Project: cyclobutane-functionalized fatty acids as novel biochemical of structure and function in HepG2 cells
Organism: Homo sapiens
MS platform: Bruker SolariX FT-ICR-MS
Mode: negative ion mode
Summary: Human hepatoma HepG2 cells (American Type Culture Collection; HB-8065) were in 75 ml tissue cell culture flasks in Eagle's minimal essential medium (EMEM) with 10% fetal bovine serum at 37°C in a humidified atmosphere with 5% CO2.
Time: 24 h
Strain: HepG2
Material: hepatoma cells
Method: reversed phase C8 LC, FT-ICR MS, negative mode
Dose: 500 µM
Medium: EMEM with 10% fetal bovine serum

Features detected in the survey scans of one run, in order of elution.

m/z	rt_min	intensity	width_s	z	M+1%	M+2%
258.858	38.26	5.4e4	10	-	-	-
223.036	38.30	6.0e4	13	-	-	-
793.515	38.39	1.2e5	43	-	-	-
794.518	38.47	9.7e4	7	-	-	-
870.521	38.48	6.8e4	6	-	-	-
649.416	38.54	8.1e4	10	-	-	-
804.546	38.65	9.4e4	7	-	-	-
819.529	38.68	1.0e5	7	-	-	-
258.858	38.71	5.5e4	12	-	-	-
459.196	38.78	7.9e4	6	-	-	-
649.490	38.84	7.1e4	7	-	-	-
1422.885	38.87	1.0e5	8	-	-	-
258.858	39.17	5.8e4	8	-	-	-
459.196	39.19	8.2e4	9	-	-	-
807.575	39.19	7.4e4	8	-	-	-
827.082	39.35	1.3e5	43	-	-	-
258.858	39.38	6.0e4	6	-	-	-
459.196	39.47	6.7e4	4	-	-	-
748.552	39.53	9.6e4	15	-	-	-
854.567	39.54	7.4e4	8	-	-	-
671.067	39.63	1.0e5	10	-	-	-
793.515	39.75	1.2e5	42	-	-	-
258.858	39.77	6.2e4	16	-	-	-
804.546	39.80	1.1e5	12	-	-	-
778.531	39.81	1.3e5	33	-	-	-
819.528	39.83	9.2e4	7	-	-	-
870.522	39.86	8.9e4	9	-	-	-
819.528	40.05	8.5e4	8	-	-	-
806.571	40.07	1.2e5	25	-	-	-
981.098	40.22	8.6e4	6	-	-	-
459.196	40.38	9.0e4	9	-	-	-
793.514	40.46	1.2e5	13	-	-	-
671.067	40.47	1.1e5	51	-	-	-
778.532	40.58	1.3e5	29	-	-	-
793.515	40.80	1.0e5	6	-	-	-
459.196	40.83	8.8e4	19	-	-	-
778.532	40.90	1.1e5	15	-	-	-
793.515	40.96	9.8e4	4	-	-	-
459.196	41.10	8.8e4	16	-	-	-
1425.908	41.14	9.3e4	8	-	-	-
649.334	41.17	8.1e4	6	-	-	-
1450.914	41.23	1.0e5	12	-	-	-
804.546	41.26	8.3e4	6	-	-	-
751.515	41.37	1.0e5	22	-	-	-
1425.902	41.43	1.2e5	5	-	-	-
981.097	41.47	8.3e4	13	-	-	-
854.569	41.49	1.0e5	9	-	-	-
751.514	41.58	1.2e5	14	-	-	-
804.545	41.64	8.9e4	8	-	-	-
748.551	41.72	1.2e5	37	-	-	-
1372.874	41.83	1.1e5	7	-	-	-
845.512	41.86	7.8e4	9	-	-	-
804.547	41.90	7.3e4	6	-	-	-
827.082	41.92	1.3e5	7	-	-	-
1024.761	41.92	1.2e5	13	-	-	-
1399.889	41.99	1.0e5	13	-	-	-
806.571	42.01	1.2e5	39	-	-	-
748.551	42.07	1.1e5	9	-	-	-
459.196	42.16	9.7e4	39	-	-	-
804.546	42.29	1.3e5	13	-	-	-
649.210	42.32	7.1e4	10	-	-	-
748.551	42.38	1.2e5	13	-	-	-
806.570	42.44	1.2e5	13	-	-	-
793.515	42.56	7.0e4	4	-	-	-
981.097	42.65	1.1e5	5	-	-	-
806.571	42.67	1.1e5	18	-	-	-
854.568	42.71	1.1e5	16	-	-	-
751.514	42.89	1.1e5	20	-	-	-
459.196	42.98	7.6e4	13	-	-	-
1399.889	43.05	1.1e5	11	-	-	-
806.571	43.25	1.2e5	22	-	-	-
748.551	43.25	1.1e5	9	-	-	-
671.067	43.31	1.2e5	13	-	-	-
648.769	43.37	8.5e4	9	-	-	-
1423.893	43.43	1.0e5	12	-	-	-
459.196	43.44	1.0e5	9	-	-	-
778.531	43.47	1.3e5	138	-	-	-
1371.874	43.52	1.3e5	10	-	-	-
854.569	43.56	1.2e5	22	-	-	-
806.571	43.61	1.3e5	65	-	-	-
1398.886	43.67	1.1e5	15	1	93	-
793.514	43.67	8.2e4	9	-	-	-
854.567	43.73	8.3e4	4	-	-	-
1425.913	43.74	1.0e5	7	-	-	-
870.523	43.74	9.0e4	13	-	-	-
751.514	43.77	1.3e5	41	-	-	-
804.546	43.77	1.3e5	22	-	-	-
1426.911	43.88	1.2e5	18	-	-	-
827.082	44.07	1.2e5	26	-	-	-
459.196	44.07	1.1e5	15	-	-	-
804.546	44.18	8.4e4	9	-	-	-
870.524	44.19	1.1e5	14	-	-	-
459.197	44.24	6.8e4	6	-	-	-
819.525	44.25	8.0e4	7	-	-	-
669.057	44.40	6.8e4	6	-	-	-
459.196	44.47	9.3e4	18	-	-	-
751.514	44.49	1.3e5	39	-	-	-
793.513	44.50	9.5e4	7	-	-	-
806.571	44.62	1.1e5	12	-	-	-
870.525	44.67	9.2e4	10	-	-	-
845.514	44.98	8.4e4	7	-	-	-
751.514	45.09	1.2e5	21	-	-	-
778.532	45.09	1.2e5	14	-	-	-
827.083	45.10	1.2e5	24	-	-	-
459.196	45.13	1.0e5	25	-	-	-
870.523	45.18	8.9e4	8	-	-	-
1401.909	45.22	1.2e5	8	-	-	-
748.551	45.27	8.3e4	11	-	-	-
806.571	45.41	1.3e5	41	-	-	-
804.545	45.46	1.1e5	24	-	-	-
778.531	45.46	1.0e5	13	-	-	-
870.523	45.49	1.1e5	12	-	-	-
751.514	45.61	1.2e5	14	-	-	-
778.531	45.73	1.2e5	14	-	-	-
459.196	45.76	1.1e5	35	-	-	-
870.525	45.79	9.5e4	9	-	-	-
981.098	45.80	1.2e5	17	-	-	-
804.545	45.82	9.1e4	18	-	-	-
806.570	46.13	1.1e5	41	-	-	-
793.514	46.13	9.2e4	10	-	-	-
1401.907	46.16	1.3e5	37	-	-	-
855.571	46.31	1.1e5	14	-	-	-
804.546	46.34	1.1e5	9	-	-	-
778.532	46.47	1.3e5	20	-	-	-
749.563	46.52	9.6e4	11	-	-	-
870.523	46.58	9.8e4	14	-	-	-
981.099	46.68	1.1e5	9	-	-	-
806.570	46.70	1.1e5	32	-	-	-
778.532	46.88	1.2e5	7	-	-	-
804.547	46.94	7.0e4	15	-	-	-
827.082	47.06	1.3e5	92	-	-	-
1401.909	47.09	1.1e5	6	-	-	-
870.523	47.10	1.1e5	16	-	-	-
649.630	47.18	7.2e4	6	-	-	-
844.508	47.21	1.2e5	25	-	-	-
806.572	47.22	8.4e4	7	-	-	-
751.513	47.40	7.2e4	5	-	-	-
844.509	47.43	1.1e5	8	-	-	-
1427.922	47.58	1.2e5	13	-	-	-
854.568	47.59	1.0e5	9	-	-	-
751.514	47.71	1.2e5	10	-	-	-
778.531	47.71	1.0e5	24	-	-	-
804.545	47.77	1.0e5	22	-	-	-
806.572	47.79	6.8e4	6	-	-	-
671.067	48.07	1.3e5	49	-	-	-
778.530	48.16	8.8e4	13	-	-	-
751.514	48.24	9.2e4	4	-	-	-
870.522	48.31	9.1e4	8	-	-	-
855.570	48.34	1.2e5	9	-	-	-
778.532	48.42	1.2e5	19	-	-	-
844.509	48.43	1.3e5	52	-	-	-
806.571	48.43	9.8e4	56	-	-	-
459.196	48.64	1.1e5	11	-	-	-
459.196	48.82	9.8e4	13	-	-	-
1427.920	48.89	1.3e5	7	-	-	-
751.515	48.89	8.9e4	11	-	-	-
778.532	48.91	1.3e5	26	-	-	-
748.550	48.92	8.2e4	7	-	-	-
793.515	49.07	8.0e4	10	-	-	-
855.572	49.09	1.0e5	13	-	-	-
749.564	49.12	8.7e4	8	-	-	-
870.523	49.25	1.1e5	20	-	-	-
751.515	49.25	1.1e5	14	-	-	-
459.197	49.33	1.1e5	7	-	-	-
1400.904	49.33	1.1e5	15	-	-	-
830.559	49.48	8.3e4	7	-	-	-
778.531	49.67	1.1e5	32	-	-	-
806.571	49.70	9.8e4	19	-	-	-
459.196	49.76	1.1e5	21	-	-	-
870.523	49.79	9.7e4	25	-	-	-
793.515	49.85	9.0e4	7	-	-	-
806.571	49.90	1.0e5	19	-	-	-
751.514	49.94	8.9e4	11	-	-	-
459.196	50.11	7.8e4	9	-	-	-
830.559	50.34	6.3e4	6	-	-	-
751.514	50.43	1.0e5	18	-	-	-
459.196	50.51	1.1e5	19	-	-	-
870.524	50.51	8.9e4	17	-	-	-
804.547	50.52	9.5e4	7	-	-	-
981.099	50.55	1.1e5	11	-	-	-
258.858	50.79	5.1e4	6	-	-	-
981.098	51.00	1.3e5	8	-	-	-
718.522	51.08	9.6e4	31	-	-	-
1401.915	51.15	1.2e5	14	-	-	-
802.520	51.17	1.1e5	9	-	-	-
897.540	51.20	1.2e5	4	-	-	-
828.575	51.22	1.1e5	19	-	-	-
669.086	51.22	8.1e4	7	-	-	-
1402.919	51.24	1.2e5	6	-	-	-
818.496	51.24	8.9e4	13	-	-	-
669.058	51.24	7.8e4	12	-	-	-
259.192	51.25	6.5e4	12	-	-	-
964.521	51.31	1.2e5	15	-	-	-
980.475	51.31	1.2e5	17	-	-	-
267.530	51.31	9.4e4	42	-	-	-
223.036	51.33	5.7e4	7	-	-	-
1006.488	51.34	1.2e5	13	-	-	-
779.534	51.34	1.0e5	10	-	-	-
802.560	51.39	1.3e5	35	-	-	-
669.058	51.42	8.6e4	17	-	-	-
258.858	51.43	1.2e5	46	-	-	-
828.533	51.51	1.2e5	21	-	-	-
520.901	51.51	8.4e4	5	-	-	-
752.517	51.54	1.0e5	33	-	-	-
828.085	51.58	9.3e4	16	-	-	-
276.203	51.61	8.2e4	38	-	-	-
790.543	51.63	8.2e4	4	-	-	-
802.520	51.72	1.1e5	12	-	-	-
669.085	51.79	8.6e4	8	-	-	-
648.917	51.81	8.6e4	10	-	-	-
648.857	51.99	6.9e4	7	-	-	-
223.036	52.00	5.9e4	29	-	-	-
669.058	52.35	7.5e4	8	-	-	-
223.036	52.54	5.5e4	4	-	-	-
981.098	53.05	1.1e5	19	-	-	-
223.036	53.45	5.4e4	11	-	-	-
981.098	53.90	1.1e5	9	-	-	-
981.097	54.65	1.2e5	19	-	-	-
649.234	54.72	8.0e4	5	-	-	-
981.098	55.16	1.1e5	13	-	-	-
981.097	55.47	9.6e4	4	-	-	-
223.036	55.53	5.8e4	5	-	-	-
981.098	56.94	8.1e4	10	-	-	-
648.731	57.43	5.7e4	9	-	-	-
669.058	57.53	6.1e4	7	-	-	-
669.058	57.74	7.3e4	13	-	-	-
981.098	58.01	8.8e4	15	-	-	-
981.096	58.42	1.2e5	7	-	-	-
649.464	59.01	9.1e4	10	-	-	-
223.036	59.49	5.6e4	7	-	-	-
